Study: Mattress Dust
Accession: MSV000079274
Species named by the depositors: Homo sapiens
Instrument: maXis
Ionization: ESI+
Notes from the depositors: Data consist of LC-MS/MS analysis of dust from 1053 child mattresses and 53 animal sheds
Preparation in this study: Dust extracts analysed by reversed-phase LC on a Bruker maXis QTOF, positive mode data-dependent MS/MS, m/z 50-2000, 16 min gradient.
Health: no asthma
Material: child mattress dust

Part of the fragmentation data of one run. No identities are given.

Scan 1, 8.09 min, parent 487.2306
**DOMINANT [> 25 %]** 487.232
**INTERMEDIATE [5–25 %]** 142.938	383.156	401.168	407.275	419.176	437.189

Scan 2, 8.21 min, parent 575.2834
**DOMINANT [> 25 %]** 575.283
**INTERMEDIATE [5–25 %]** 455.333	573.336
**MINOR [≤ 5 %]** 495.329

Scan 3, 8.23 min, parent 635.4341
**DOMINANT [> 25 %]** 635.435
**INTERMEDIATE [5–25 %]** 339.157

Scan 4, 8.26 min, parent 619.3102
**DOMINANT [> 25 %]** 619.310
**INTERMEDIATE [5–25 %]** 499.360
**MINOR [≤ 5 %]** 500.355	539.360	617.379

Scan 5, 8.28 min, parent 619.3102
**DOMINANT [> 25 %]** 619.311
**INTERMEDIATE [5–25 %]** 499.358
**MINOR [≤ 5 %]** 239.089	265.102	500.365	539.340	617.365	617.416

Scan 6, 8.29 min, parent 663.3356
**DOMINANT [> 25 %]** 663.336
**MINOR [≤ 5 %]** 543.390	544.387	561.383	563.405	661.438

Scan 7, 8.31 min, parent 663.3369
**DOMINANT [> 25 %]** 663.336
**MINOR [≤ 5 %]** 133.085	543.390	544.393	561.387	563.398	564.408	583.375

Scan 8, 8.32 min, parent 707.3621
**DOMINANT [> 25 %]** 707.363
**MINOR [≤ 5 %]** 587.415	588.412	606.429	607.437	608.441

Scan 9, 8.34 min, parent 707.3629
**DOMINANT [> 25 %]** 707.363
**MINOR [≤ 5 %]** 133.087	177.108	587.400	605.431	606.420	607.433	705.476

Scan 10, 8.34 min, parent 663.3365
**DOMINANT [> 25 %]** 663.335
**INTERMEDIATE [5–25 %]** 661.440

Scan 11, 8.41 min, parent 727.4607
**DOMINANT [> 25 %]** 727.460

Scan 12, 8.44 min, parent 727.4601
**DOMINANT [> 25 %]** 727.459

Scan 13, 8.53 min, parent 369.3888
**DOMINANT [> 25 %]** 324.330	325.331	369.387
**INTERMEDIATE [5–25 %]** 324.921	326.334

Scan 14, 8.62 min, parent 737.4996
**DOMINANT [> 25 %]** 737.504

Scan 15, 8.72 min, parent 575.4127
**DOMINANT [> 25 %]** 575.411
**MINOR [≤ 5 %]** 216.131	283.264	284.270

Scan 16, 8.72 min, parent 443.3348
**DOMINANT [> 25 %]** 443.333
**INTERMEDIATE [5–25 %]** 323.291	441.326

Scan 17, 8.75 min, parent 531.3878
**DOMINANT [> 25 %]** 531.385

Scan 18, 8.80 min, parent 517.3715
**DOMINANT [> 25 %]** 517.372

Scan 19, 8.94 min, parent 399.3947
**DOMINANT [> 25 %]** 338.342
**INTERMEDIATE [5–25 %]** 339.345

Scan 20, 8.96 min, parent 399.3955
**DOMINANT [> 25 %]** 338.342
**INTERMEDIATE [5–25 %]** 339.346

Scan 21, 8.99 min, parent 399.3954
**DOMINANT [> 25 %]** 338.342
**INTERMEDIATE [5–25 %]** 339.345

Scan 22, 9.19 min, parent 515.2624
**DOMINANT [> 25 %]** 515.263
**INTERMEDIATE [5–25 %]** 142.938	395.314
**MINOR [≤ 5 %]** 513.357

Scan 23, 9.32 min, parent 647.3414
**DOMINANT [> 25 %]** 647.342
**INTERMEDIATE [5–25 %]** 527.392
**MINOR [≤ 5 %]** 528.393	567.379

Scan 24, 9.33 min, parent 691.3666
**DOMINANT [> 25 %]** 691.367
**MINOR [≤ 5 %]** 571.418

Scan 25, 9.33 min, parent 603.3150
**DOMINANT [> 25 %]** 603.315
**INTERMEDIATE [5–25 %]** 483.363

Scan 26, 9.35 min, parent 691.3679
**DOMINANT [> 25 %]** 691.368
**MINOR [≤ 5 %]** 571.414	591.434

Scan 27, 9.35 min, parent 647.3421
**DOMINANT [> 25 %]** 647.343
**MINOR [≤ 5 %]** 283.266	527.391	645.401

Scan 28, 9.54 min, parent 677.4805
**DOMINANT [> 25 %]** 677.481

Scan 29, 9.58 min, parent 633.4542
**DOMINANT [> 25 %]** 633.455

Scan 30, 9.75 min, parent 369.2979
**DOMINANT [> 25 %]** 369.296
**INTERMEDIATE [5–25 %]** 106.085	311.299	324.328	325.329
**MINOR [≤ 5 %]** 354.330

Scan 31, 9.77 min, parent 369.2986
**DOMINANT [> 25 %]** 369.298
**INTERMEDIATE [5–25 %]** 324.328
**MINOR [≤ 5 %]** 311.290

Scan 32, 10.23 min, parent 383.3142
**DOMINANT [> 25 %]** 383.315
**INTERMEDIATE [5–25 %]** 214.253	324.328
**MINOR [≤ 5 %]** 338.345

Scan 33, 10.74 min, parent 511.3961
**DOMINANT [> 25 %]** 511.396

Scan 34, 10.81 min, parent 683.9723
**DOMINANT [> 25 %]** 133.087	144.075	166.090	177.111	188.102	210.116	221.140	254.144	377.211

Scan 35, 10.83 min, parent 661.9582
**DOMINANT [> 25 %]** 133.085	144.076	166.090	177.114	188.103	210.119	221.139	659.468

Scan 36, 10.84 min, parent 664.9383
**DOMINANT [> 25 %]** 664.938
**INTERMEDIATE [5–25 %]** 133.086	144.077	177.111	188.104	333.190	377.219	419.221	421.253

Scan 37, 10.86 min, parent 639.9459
**DOMINANT [> 25 %]** 133.084	144.077	166.091	177.111	188.104	283.265	333.185	377.209	483.368

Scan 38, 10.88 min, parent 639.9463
**DOMINANT [> 25 %]** 133.087	144.077	166.088	177.113	283.258	333.186	377.216	421.240
**INTERMEDIATE [5–25 %]** 131.071	221.137	331.183	375.201

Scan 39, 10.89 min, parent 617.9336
**DOMINANT [> 25 %]** 133.085	144.075	166.092	177.113	221.140	254.142	289.157	333.191	377.211	615.450
**INTERMEDIATE [5–25 %]** 210.117	421.237

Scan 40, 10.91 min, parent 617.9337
**DOMINANT [> 25 %]** 133.085	144.078	166.089	175.098	177.113	188.100	221.139	333.190	377.215	499.368	613.342
**INTERMEDIATE [5–25 %]** 134.091	210.119	463.250	465.263	615.448

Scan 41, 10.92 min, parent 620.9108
**DOMINANT [> 25 %]** 620.911
**INTERMEDIATE [5–25 %]** 133.085	144.076	166.091	177.114	333.182	377.213

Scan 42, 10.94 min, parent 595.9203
**DOMINANT [> 25 %]** 133.084	144.075	155.100	177.112	188.105	210.120	333.188	377.217	419.234	569.319
**INTERMEDIATE [5–25 %]** 465.267	485.340

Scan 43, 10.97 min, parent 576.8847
**DOMINANT [> 25 %]** 576.886
**INTERMEDIATE [5–25 %]** 133.082	177.111	188.100

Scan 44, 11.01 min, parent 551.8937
**DOMINANT [> 25 %]** 133.086	144.076	166.088	177.112	377.217
**INTERMEDIATE [5–25 %]** 102.065	169.195	525.285

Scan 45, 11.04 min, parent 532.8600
**DOMINANT [> 25 %]** 532.858
**INTERMEDIATE [5–25 %]** 133.087	144.075	421.245	481.265	525.289

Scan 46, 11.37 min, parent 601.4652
**DOMINANT [> 25 %]** 601.465

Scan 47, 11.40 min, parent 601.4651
**DOMINANT [> 25 %]** 601.464

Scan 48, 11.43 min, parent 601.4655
**DOMINANT [> 25 %]** 601.465

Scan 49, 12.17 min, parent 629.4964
**DOMINANT [> 25 %]** 629.496

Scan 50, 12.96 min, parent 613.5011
**DOMINANT [> 25 %]** 613.502
